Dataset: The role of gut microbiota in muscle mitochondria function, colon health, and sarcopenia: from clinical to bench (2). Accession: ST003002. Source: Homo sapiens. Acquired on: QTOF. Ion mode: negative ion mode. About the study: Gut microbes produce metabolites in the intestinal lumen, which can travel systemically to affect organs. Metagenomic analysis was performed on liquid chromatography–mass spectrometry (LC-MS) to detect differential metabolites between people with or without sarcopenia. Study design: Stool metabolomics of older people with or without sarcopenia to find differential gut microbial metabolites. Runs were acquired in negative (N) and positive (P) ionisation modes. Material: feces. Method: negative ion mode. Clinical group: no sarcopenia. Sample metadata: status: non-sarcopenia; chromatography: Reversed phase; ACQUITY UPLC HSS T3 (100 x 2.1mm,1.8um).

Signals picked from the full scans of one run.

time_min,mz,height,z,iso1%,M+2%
2.78,356.145,2.6e2,-,-,-
2.78,353.196,7.4e2,-,-,-
2.78,264.087,5.3e2,-,-,-
2.78,122.037,4.9e2,-,-,-
2.78,405.223,4.8e2,-,-,-
2.78,173.045,4.0e2,-,-,-
2.78,97.960,3.3e2,-,-,-
2.79,226.035,1.3e3,-,-,-
2.80,345.886,1.2e3,-,-,-
2.80,203.033,6.3e2,-,-,-
2.80,151.040,5.1e2,-,-,-
2.80,385.090,5.1e2,-,-,-
2.80,301.000,5.0e2,-,-,-
2.80,368.911,5.0e2,-,-,-
2.80,554.282,4.3e2,-,-,-
2.80,365.936,3.7e2,-,-,-
2.80,361.093,3.5e2,-,-,-
2.81,483.092,4.3e2,-,-,-
2.81,323.076,3.9e2,-,-,-
2.81,1036.993,2.6e2,-,-,-
2.82,165.020,6.8e2,-,-,-
2.82,208.062,6.1e2,-,-,-
2.83,121.029,8.9e2,-,-,-
2.83,145.051,8.2e2,-,-,-
2.83,232.975,5.2e2,-,-,-
2.83,165.913,4.7e2,-,-,-
2.84,524.272,3.9e2,-,-,-
2.84,117.020,3.8e2,-,-,-
2.84,213.076,3.7e2,-,-,-
2.84,259.037,3.4e2,-,-,-
2.85,385.899,6.3e2,-,-,-
2.85,138.056,5.5e2,-,-,-
2.85,81.035,4.4e2,-,-,-
2.85,291.988,2.8e2,-,-,-
2.86,383.901,6.5e2,-,-,-
2.86,245.094,4.1e2,-,-,-
2.87,347.924,3.9e2,-,-,-
2.87,393.893,3.8e2,-,-,-
2.87,328.151,3.5e2,-,-,-
2.87,197.765,3.0e2,-,-,-
